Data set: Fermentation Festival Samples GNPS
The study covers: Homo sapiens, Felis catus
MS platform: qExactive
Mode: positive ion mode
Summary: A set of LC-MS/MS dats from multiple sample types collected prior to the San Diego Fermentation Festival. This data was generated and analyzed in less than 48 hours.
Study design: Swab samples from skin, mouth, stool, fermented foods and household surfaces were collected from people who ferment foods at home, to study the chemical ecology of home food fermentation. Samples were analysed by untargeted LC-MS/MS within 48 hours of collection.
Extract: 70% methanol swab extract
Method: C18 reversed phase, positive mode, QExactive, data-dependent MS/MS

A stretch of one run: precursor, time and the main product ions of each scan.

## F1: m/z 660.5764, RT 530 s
strong (>30%): 281.247
medium (5-30%): 253.216 121.101 219.210 135.117 267.231
weak (<5%): 109.101 111.081 185.153 123.117

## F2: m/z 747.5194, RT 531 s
strong (>30%): 495.264 551.330
medium (5-30%): 439.205 496.266 149.059 661.060 561.816 327.072 274.141 101.886

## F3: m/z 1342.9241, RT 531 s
strong (>30%): 495.265 551.327 607.390
medium (5-30%): 439.202 663.452
weak (<5%): 496.271

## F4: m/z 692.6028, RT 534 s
strong (>30%): 538.591 227.200 255.231
medium (5-30%): 269.247 520.581 282.316
weak (<5%): 283.262 492.549 496.541 286.310

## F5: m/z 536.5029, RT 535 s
strong (>30%): 254.247 282.278 308.294
medium (5-30%): 272.258 299.061 300.289
weak (<5%): 280.264 326.306 255.231 109.101

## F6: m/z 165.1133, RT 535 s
strong (>30%): 165.113 124.087 148.087
medium (5-30%): 122.071 123.092 125.095 123.067 111.092 107.060 138.103

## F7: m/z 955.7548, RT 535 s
strong (>30%): 657.505 955.756
medium (5-30%): 321.239
weak (<5%): 337.275 283.264

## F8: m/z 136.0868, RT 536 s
strong (>30%): 136.087
medium (5-30%): 109.076 119.061
weak (<5%): 121.089 121.064 107.061 108.089 109.011

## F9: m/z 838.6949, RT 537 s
strong (>30%): 283.263 255.231
medium (5-30%): 227.200 269.247
weak (<5%): 133.086 177.111 117.091 396.912 109.101 383.005

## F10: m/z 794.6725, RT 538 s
strong (>30%): 283.263 255.231
medium (5-30%): 269.247 227.200
weak (<5%): 133.086 237.112

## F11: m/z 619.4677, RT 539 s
strong (>30%): 619.467 211.094 283.263 284.266
medium (5-30%): 209.078 269.247 270.250
weak (<5%): 255.230 259.829 256.233

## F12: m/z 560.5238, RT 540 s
strong (>30%): 255.231 269.247 227.200
medium (5-30%): 560.518 241.215
weak (<5%): 283.263

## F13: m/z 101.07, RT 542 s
strong (>30%): 101.071 101.035 101.108
medium (5-30%): 101.079

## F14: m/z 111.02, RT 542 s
strong (>30%): 111.092
weak (<5%): 110.072 111.068 111.055 111.044

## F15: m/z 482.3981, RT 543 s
strong (>30%): 482.398 107.086 138.091 109.101 121.101 149.132
medium (5-30%): 123.117 135.117 108.081 133.101

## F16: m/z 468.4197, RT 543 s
strong (>30%): 468.419 410.377 152.143 109.101 107.086 220.205 121.101 135.117
medium (5-30%): 126.091 342.315

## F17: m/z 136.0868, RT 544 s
strong (>30%): 136.087 109.076
medium (5-30%): 119.061
weak (<5%): 109.011 121.064 107.060 108.089 108.056

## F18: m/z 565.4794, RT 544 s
strong (>30%): 565.479 310.310 282.278
medium (5-30%): 309.325 281.294
weak (<5%): 299.304 327.336 269.160 447.338 109.101

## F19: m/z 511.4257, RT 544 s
strong (>30%): 511.426 135.117 109.101 107.086 121.101 123.117 142.938 149.132
medium (5-30%): 137.132 451.405

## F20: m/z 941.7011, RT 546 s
strong (>30%): 941.703 629.474 335.219 685.463
weak (<5%): 767.148 331.820 646.539 462.404 374.143 222.093

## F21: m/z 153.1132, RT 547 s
strong (>30%): 112.087 153.113
medium (5-30%): 136.087 111.092 110.071 111.080
weak (<5%): 117.960 112.036 109.076 101.011

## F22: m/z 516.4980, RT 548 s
strong (>30%): 255.231 227.200 269.247
medium (5-30%): 283.262
weak (<5%): 241.216 107.071

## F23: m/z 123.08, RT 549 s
strong (>30%): 123.080
medium (5-30%): 117.137

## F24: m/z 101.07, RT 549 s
strong (>30%): 101.071 101.035 101.108

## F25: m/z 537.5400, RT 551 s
strong (>30%): 282.279
medium (5-30%): 281.294 299.305

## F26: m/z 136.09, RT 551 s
strong (>30%): 136.087
medium (5-30%): 109.076 119.060
weak (<5%): 121.064 107.061

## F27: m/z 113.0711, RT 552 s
strong (>30%): 113.071
weak (<5%): 111.092

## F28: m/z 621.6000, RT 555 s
strong (>30%): 211.094 282.279
medium (5-30%): 281.295 299.305
weak (<5%): 541.552 546.595 103.938 252.225 100.064 215.004

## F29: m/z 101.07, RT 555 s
strong (>30%): 101.071 101.035 101.108

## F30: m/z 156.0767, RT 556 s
strong (>30%): 110.071 139.074
medium (5-30%): 114.066 156.078
weak (<5%): 139.124

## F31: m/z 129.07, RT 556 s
strong (>30%): 112.095
medium (5-30%): 111.092 111.081
weak (<5%): 101.071

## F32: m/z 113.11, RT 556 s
strong (>30%): 113.107
weak (<5%): 102.954

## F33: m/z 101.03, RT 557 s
strong (>30%): 101.071 101.035 101.108

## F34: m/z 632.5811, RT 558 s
strong (>30%): 283.263
medium (5-30%): 269.247 255.231 297.278

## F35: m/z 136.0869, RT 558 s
strong (>30%): 136.087
medium (5-30%): 109.076 119.060
weak (<5%): 107.060 121.064

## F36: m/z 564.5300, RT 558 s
strong (>30%): 282.279 308.294
medium (5-30%): 310.310 300.289 326.305 283.263 135.117
weak (<5%): 141.127 223.205 109.101

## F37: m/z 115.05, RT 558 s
strong (>30%): 115.050 115.095 115.087
medium (5-30%): 115.075 115.123 114.902

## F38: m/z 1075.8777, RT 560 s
strong (>30%): 229.001 601.484 769.673 247.011
medium (5-30%): 213.006 214.985 171.014 267.089 240.983 197.012

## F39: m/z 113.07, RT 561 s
strong (>30%): 113.107 113.090 113.071
medium (5-30%): 113.084 113.060

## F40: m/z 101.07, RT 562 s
strong (>30%): 101.071 101.035 101.108
medium (5-30%): 101.079

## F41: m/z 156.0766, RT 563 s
strong (>30%): 110.071 139.074
medium (5-30%): 114.067 156.079
weak (<5%): 139.123 138.066 133.089

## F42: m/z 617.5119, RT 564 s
strong (>30%): 617.507
medium (5-30%): 209.114 313.273 339.290
weak (<5%): 361.270 104.891 136.928

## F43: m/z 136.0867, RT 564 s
strong (>30%): 136.087 109.076
medium (5-30%): 119.060
weak (<5%): 121.064 108.056 109.011 107.061 103.122

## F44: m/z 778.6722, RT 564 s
strong (>30%): 283.263
medium (5-30%): 311.294 269.246 255.230 227.200
weak (<5%): 367.209 297.279 748.737 620.998 246.084

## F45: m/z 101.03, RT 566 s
strong (>30%): 101.071 101.035 101.108

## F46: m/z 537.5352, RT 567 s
strong (>30%): 282.279
medium (5-30%): 281.294 299.305
weak (<5%): 310.310

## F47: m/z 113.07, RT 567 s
strong (>30%): 113.107 113.090 113.071
medium (5-30%): 113.060

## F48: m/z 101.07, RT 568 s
strong (>30%): 101.071 101.035 101.108

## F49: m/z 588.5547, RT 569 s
strong (>30%): 283.263 588.552 255.231
medium (5-30%): 269.247 297.279
weak (<5%): 133.085 226.903 406.721 406.099 386.292

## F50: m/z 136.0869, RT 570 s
strong (>30%): 136.087
medium (5-30%): 109.076 119.060
weak (<5%): 107.061 121.064 132.945 108.056

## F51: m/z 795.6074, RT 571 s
strong (>30%): 795.611 513.354 515.370
medium (5-30%): 195.099 623.499 601.517 109.101 493.389
weak (<5%): 491.374 380.711

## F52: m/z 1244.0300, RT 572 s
strong (>30%): 633.505
medium (5-30%): 411.346 433.327 383.315 467.409 405.297 489.390 461.360 439.378 183.174

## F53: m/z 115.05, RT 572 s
strong (>30%): 115.050 115.095
medium (5-30%): 115.087 115.076 115.123 115.106

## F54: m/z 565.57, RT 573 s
strong (>30%): 310.310 282.279
medium (5-30%): 309.326 281.295 327.337 299.305
weak (<5%): 117.091 109.100 401.739

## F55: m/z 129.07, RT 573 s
strong (>30%): 112.095
medium (5-30%): 111.092 111.081
weak (<5%): 101.071 129.066

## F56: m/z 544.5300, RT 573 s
strong (>30%): 283.263 255.231
medium (5-30%): 269.247 297.278

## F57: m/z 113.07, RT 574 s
strong (>30%): 113.107 113.090 113.071
medium (5-30%): 113.084 113.060

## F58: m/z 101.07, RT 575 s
strong (>30%): 101.071 101.035 101.108

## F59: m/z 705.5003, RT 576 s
strong (>30%): 453.218 327.077 579.359
medium (5-30%): 311.293 312.297
weak (<5%): 613.784 586.249 421.800 450.364 398.061

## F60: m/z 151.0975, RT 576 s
strong (>30%): 151.098 111.079 110.072
medium (5-30%): 124.087 134.071 107.086 109.076
weak (<5%): 109.065 109.101 123.079

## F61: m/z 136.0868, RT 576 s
strong (>30%): 136.087 109.076
medium (5-30%): 119.060
weak (<5%): 109.011 108.056 107.060

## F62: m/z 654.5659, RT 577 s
strong (>30%): 355.284 383.316 109.101 549.484 409.332 127.112 121.101 135.117
medium (5-30%): 211.206 183.174

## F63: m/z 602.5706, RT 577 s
strong (>30%): 283.263 269.247 297.278
medium (5-30%): 311.294 255.231
weak (<5%): 229.000 269.276 578.282 503.076 229.999

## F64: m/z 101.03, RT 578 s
strong (>30%): 101.071 101.035
medium (5-30%): 101.108 101.079

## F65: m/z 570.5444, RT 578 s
strong (>30%): 281.247 309.278
medium (5-30%): 295.263 135.117 219.210 121.101 109.101 107.070
weak (<5%): 115.076 117.091

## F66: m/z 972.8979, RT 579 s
strong (>30%): 937.860 229.001 214.985 213.007
medium (5-30%): 247.012 197.011 232.996 198.990 449.294 435.277

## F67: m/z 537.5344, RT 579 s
strong (>30%): 282.279
medium (5-30%): 281.294 299.305

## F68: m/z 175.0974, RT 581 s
strong (>30%): 175.097 134.071
medium (5-30%): 148.086 135.079 107.060

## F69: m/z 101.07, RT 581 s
strong (>30%): 101.071 101.035 101.108
medium (5-30%): 101.079

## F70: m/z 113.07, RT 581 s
strong (>30%): 113.071
weak (<5%): 104.001

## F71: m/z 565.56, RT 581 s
strong (>30%): 282.279 310.310
medium (5-30%): 309.326 281.295 299.305 327.336
weak (<5%): 309.359 259.122 219.025 403.948

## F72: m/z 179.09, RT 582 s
strong (>30%): 137.082
medium (5-30%): 179.092
weak (<5%): 138.102 162.103 110.071 120.055 161.082 136.087 121.076 111.092

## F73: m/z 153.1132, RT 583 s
strong (>30%): 112.087 153.113
medium (5-30%): 136.087 111.092 110.071 111.080
weak (<5%): 117.960 109.076 112.036 135.970

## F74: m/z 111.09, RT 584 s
strong (>30%): 111.092
weak (<5%): 110.072 111.068 111.055

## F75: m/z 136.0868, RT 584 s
strong (>30%): 136.087
medium (5-30%): 109.076 119.060
weak (<5%): 107.061 109.011 108.089 121.064

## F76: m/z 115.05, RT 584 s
strong (>30%): 115.050
medium (5-30%): 108.903

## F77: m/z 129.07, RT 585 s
strong (>30%): 112.095
medium (5-30%): 111.092
weak (<5%): 111.081 101.071

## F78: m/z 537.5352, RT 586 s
strong (>30%): 282.278
medium (5-30%): 281.294 299.305
weak (<5%): 300.063

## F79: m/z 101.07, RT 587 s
strong (>30%): 101.071 101.035 101.108
medium (5-30%): 101.079

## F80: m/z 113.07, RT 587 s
strong (>30%): 113.107 113.090 113.071
medium (5-30%): 113.060 113.084

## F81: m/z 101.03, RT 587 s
strong (>30%): 101.071 101.035
medium (5-30%): 101.108

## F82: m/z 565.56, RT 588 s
strong (>30%): 310.310 282.278
medium (5-30%): 281.295 309.326 299.305 327.337

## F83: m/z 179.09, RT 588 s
strong (>30%): 137.082
medium (5-30%): 179.093
weak (<5%): 138.102 162.102 136.087 110.071 161.082 120.056 111.092 121.076

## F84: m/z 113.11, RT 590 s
strong (>30%): 113.107
weak (<5%): 111.092

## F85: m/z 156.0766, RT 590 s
strong (>30%): 110.071 139.074
medium (5-30%): 114.066 156.079
weak (<5%): 112.088

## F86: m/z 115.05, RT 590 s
strong (>30%): 115.050 115.095 115.087 115.123
medium (5-30%): 115.076

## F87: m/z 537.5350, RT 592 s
strong (>30%): 282.279
medium (5-30%): 281.295 299.305
weak (<5%): 310.309

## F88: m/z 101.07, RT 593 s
strong (>30%): 101.071 101.035 101.108

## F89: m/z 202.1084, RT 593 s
strong (>30%): 163.098 187.097 136.087
medium (5-30%): 162.103 146.071 122.071 177.113 161.082 162.997 116.952

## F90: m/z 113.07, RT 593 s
strong (>30%): 113.107 113.090 113.071
medium (5-30%): 113.084 113.060

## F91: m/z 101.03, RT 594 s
strong (>30%): 101.071 101.035
medium (5-30%): 101.108

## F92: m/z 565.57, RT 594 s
strong (>30%): 310.310 282.278
medium (5-30%): 281.295 309.326 299.305 327.336

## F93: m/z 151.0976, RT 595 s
strong (>30%): 151.098 111.079 110.071
medium (5-30%): 124.087 134.071 109.076 107.086
weak (<5%): 107.060 109.101 109.065

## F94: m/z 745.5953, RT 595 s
strong (>30%): 745.593 489.354
medium (5-30%): 195.099 551.504 467.372 573.482 109.101
weak (<5%): 254.963 325.078 339.091

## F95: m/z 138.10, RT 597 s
strong (>30%): 138.102 121.076
medium (5-30%): 111.092
weak (<5%): 120.056

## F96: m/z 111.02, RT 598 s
strong (>30%): 111.092
weak (<5%): 110.072 111.068 111.055

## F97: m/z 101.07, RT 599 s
strong (>30%): 101.071 101.035
medium (5-30%): 101.108

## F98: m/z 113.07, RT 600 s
strong (>30%): 113.107 113.090 113.071
medium (5-30%): 113.084 113.060

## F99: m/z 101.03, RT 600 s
strong (>30%): 101.071 101.035
medium (5-30%): 101.108

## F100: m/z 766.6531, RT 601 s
strong (>30%): 109.101 493.388 577.518 467.372 173.117
medium (5-30%): 155.106 265.252 135.117 121.101 239.236

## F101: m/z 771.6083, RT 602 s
strong (>30%): 771.609 515.370 195.099
medium (5-30%): 489.354 577.519 599.499 109.101 493.389 467.375
weak (<5%): 265.253

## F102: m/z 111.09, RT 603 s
strong (>30%): 111.092
weak (<5%): 110.072 111.068 111.056

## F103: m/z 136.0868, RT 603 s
strong (>30%): 136.087 109.076
medium (5-30%): 119.061
weak (<5%): 109.011 121.064 101.881

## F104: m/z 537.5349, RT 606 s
strong (>30%): 282.279
medium (5-30%): 281.294 299.305
weak (<5%): 299.062

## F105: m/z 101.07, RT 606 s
strong (>30%): 101.071 101.035 101.108

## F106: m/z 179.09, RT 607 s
strong (>30%): 137.082
medium (5-30%): 179.092
weak (<5%): 138.102 110.071 162.102 120.055 136.087 161.082 111.092 121.076

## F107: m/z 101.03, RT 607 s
strong (>30%): 101.071 101.035
medium (5-30%): 101.108

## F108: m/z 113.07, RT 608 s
strong (>30%): 113.071
weak (<5%): 111.092

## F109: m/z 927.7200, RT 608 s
strong (>30%): 927.722 629.474 671.485
medium (5-30%): 335.218 615.496
weak (<5%): 321.239 335.256 740.421 756.319 313.276

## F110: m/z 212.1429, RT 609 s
strong (>30%): 212.143
medium (5-30%): 120.081 181.101 197.132 170.190

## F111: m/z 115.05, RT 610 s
strong (>30%): 115.050 115.095 115.087 115.076
medium (5-30%): 115.123

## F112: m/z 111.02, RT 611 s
strong (>30%): 111.092
weak (<5%): 110.071 111.068 111.057 111.044

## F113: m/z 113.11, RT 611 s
strong (>30%): 113.107 113.090 113.071
medium (5-30%): 113.084 113.060

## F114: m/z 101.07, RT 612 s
strong (>30%): 101.071 101.035
medium (5-30%): 101.108

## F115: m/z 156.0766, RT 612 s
strong (>30%): 110.071 139.074
medium (5-30%): 114.066 156.079
weak (<5%): 139.123

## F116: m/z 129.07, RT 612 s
strong (>30%): 112.095
medium (5-30%): 111.092
weak (<5%): 111.081 101.071 111.969 129.066 101.060

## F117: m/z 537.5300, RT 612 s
strong (>30%): 282.279
medium (5-30%): 281.295 299.305
weak (<5%): 299.061 300.062

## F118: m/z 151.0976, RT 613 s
strong (>30%): 151.098 111.079 110.071
medium (5-30%): 124.087 134.071 109.076 107.086
weak (<5%): 109.101 109.065 105.070
